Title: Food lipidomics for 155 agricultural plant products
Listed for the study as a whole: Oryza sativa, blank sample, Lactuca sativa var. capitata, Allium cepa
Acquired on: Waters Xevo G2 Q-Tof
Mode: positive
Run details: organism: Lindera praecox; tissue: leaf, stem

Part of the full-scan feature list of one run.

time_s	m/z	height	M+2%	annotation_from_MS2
120	375.262	3.6e3	-
121	518.346	2.5e3	-
122	483.309	1.0e4	8
122	522.355	5.2e3	-
123	619.430	4.3e3	-
123	618.425	4.4e3	-
125	812.506	2.0e3	-
126	203.181	3.3e3	-
127	700.452	4.5e3	-
127	609.268	3.6e3	25
129	525.356	3.5e3	-
130	629.257	2.1e4	26
130	628.251	7.5e3	-
131	566.379	1.5e5	7
131	524.277	1.6e4	-
131	483.309	6.2e3	-
131	1194.632	4.0e3	-
132	516.332	4.6e3	-
132	522.264	4.1e3	-
134	615.242	7.4e3	23
134	614.235	4.9e3	-
136	544.395	3.0e3	-
136	322.202	2.8e3	-
136	704.488	1.9e3	-
137	221.190	9.7e3	-
137	203.179	8.3e3	-
137	353.267	3.9e3	-
137	263.238	2.4e3	-
137	399.141	2.2e3	-
137	259.172	2.1e3	-
138	315.252	2.5e4	8
138	429.335	2.3e4	-
138	1135.637	4.3e3	-
138	241.180	1.9e3	-
140	593.274	6.1e5	9
140	1185.544	1.5e5	34
141	591.257	4.4e3	-
143	447.347	5.1e3	-
143	702.467	4.5e3	-
143	445.365	2.0e3	-
144	427.356	5.2e3	-
144	205.195	4.5e3	-
144	826.519	4.3e3	-
144	1143.330	4.0e3	-
144	567.369	9.5e3	-
144	524.370	3.1e3	-
145	203.180	7.4e3	-
145	523.342	5.1e3	-
145	163.148	3.4e3	-
146	784.476	2.8e3	-
146	364.211	2.0e3	-
147	1185.545	2.7e4	-
147	593.194	2.1e3	-
148	586.409	3.2e3	-
148	1055.564	2.4e3	-
150	313.271	2.4e3	-
152	181.123	2.6e3	-
153	1138.335	8.8e3	-
153	1138.662	7.4e3	-
153	1139.000	5.5e3	-
154	601.422	9.5e4	9	C40H57O4+
154	600.415	5.2e4	-
154	583.413	3.1e4	-
154	565.403	1.0e4	-
154	678.465	2.2e3	-
155	599.408	4.5e3	-
155	840.535	3.3e3	13
155	636.424	2.0e3	-
156	828.532	4.6e3	-
157	221.190	6.8e4	-	C15H25O+
157	203.180	2.5e4	-
157	587.412	7.3e3	-
157	535.448	5.5e3	-
157	337.274	4.7e3	-
157	257.212	4.4e3	-
157	787.494	2.9e3	-
157	239.201	2.2e3	-
157	377.266	2.0e3	-
159	607.290	1.8e5	6
161	425.378	2.0e3	-
162	205.195	6.5e3	-
162	445.366	2.7e3	-
162	1071.901	2.7e3	-
163	601.422	1.2e5	9
164	415.356	2.6e3	-
164	320.184	2.4e3	-
164	163.148	2.0e3	-
168	762.488	7.1e3	-
168	800.505	5.5e3	-
170	477.356	2.3e3	11
171	228.196	2.3e3	-
171	329.176	2.5e3	-
172	284.295	3.5e3	-
172	451.376	2.5e3	-
172	469.393	2.4e3	-
173	364.212	4.7e3	-
173	525.356	3.8e3	-
174	163.149	7.3e3	-
174	526.353	6.4e3	-
174	567.381	3.8e3	-
174	527.351	2.3e3	-
175	429.372	1.0e4	-
176	446.372	3.5e3	-
176	1066.227	2.0e3	-
177	776.505	7.1e3	10
177	449.360	3.2e3	-
177	599.407	3.0e3	-
178	824.544	3.5e3	-
178	773.519	3.5e3	14
178	808.550	3.2e3	-
178	467.377	2.5e3	-
178	789.514	2.1e3	-
178	814.509	2.0e3	-
179	806.541	3.0e3	-
179	813.512	1.9e3	-
179	566.257	1.9e3	-
185	585.427	5.1e4	9
185	584.420	2.1e4	-
185	203.179	1.7e4	-
185	163.148	8.4e3	-
185	603.427	3.2e3	-
186	567.367	7.4e3	-
186	436.340	2.9e3	-
189	391.283	1.5e5	-
189	149.023	4.7e4	-
189	167.034	2.4e4	-
189	279.158	2.2e4	-
189	209.081	8.1e3	-
189	191.070	3.1e3	-
189	287.163	2.1e3	-
191	221.190	2.0e4	-
191	371.312	2.5e3	-
192	522.262	8.2e3	17
193	856.522	6.5e4	20
193	808.552	3.3e3	21
193	784.547	3.1e3	12
195	926.584	3.0e3	-
195	429.371	2.7e3	-
196	449.362	1.1e4	-
196	567.417	8.8e3	-
196	383.365	8.8e3	-
196	580.455	5.2e3	-
196	450.362	3.7e3	-
197	585.427	3.2e4	-
197	584.421	1.9e4	-
198	832.528	3.5e3	22
198	483.478	2.1e3	-
199	495.402	1.9e3	-
200	738.507	2.3e3	-
200	338.341	4.1e4	3
200	675.675	2.8e3	-
200	850.593	2.0e3	-
201	488.445	1.1e4	-
201	411.360	3.4e3	-
202	858.538	4.2e4	-
202	952.603	2.1e3	-
202	808.545	1.9e3	-
205	205.195	1.5e5	-
205	397.381	6.7e4	-
205	594.471	4.0e4	-
205	364.212	3.3e4	-
205	609.426	2.2e4	-
205	610.433	1.5e4	-
205	329.175	1.3e4	-
205	301.179	4.8e3	-
205	611.445	3.7e3	-
205	571.410	2.9e3	-
205	393.337	2.1e3	-
209	551.423	2.4e5	10
209	221.191	2.7e4	-
209	570.427	1.8e4	-
209	203.179	1.1e4	-
211	335.258	3.5e3	-
213	760.512	2.4e4	-
213	833.518	1.7e4	-
213	571.471	1.7e4	-
213	959.570	2.7e3	-
217	778.537	4.3e5	-	PC 36:6, C44H76NO8P [M+H]+
217	465.466	6.8e4	-
217	762.525	4.7e4	-	PG 34:3, C40H73O10P [M+NH4]+
217	573.486	4.2e4	-
217	745.500	2.8e4	-	C40H73O10P [M+H]+
217	736.491	2.7e4	-
217	1524.045	8.4e3	-
217	477.394	3.3e3	-
219	790.548	3.3e3	-
219	968.630	2.8e3	-
222	956.630	1.7e5	-
222	551.423	5.6e4	-
222	836.552	4.4e4	-
222	568.426	3.1e4	-
222	431.352	2.7e4	-
222	221.190	7.6e3	-
224	755.540	8.0e3	-
226	552.497	4.9e3	-
228	792.557	2.1e6	14
228	613.480	3.1e5	-
228	335.258	2.8e4	-
228	764.537	2.0e4	-
228	575.499	1.8e4	-
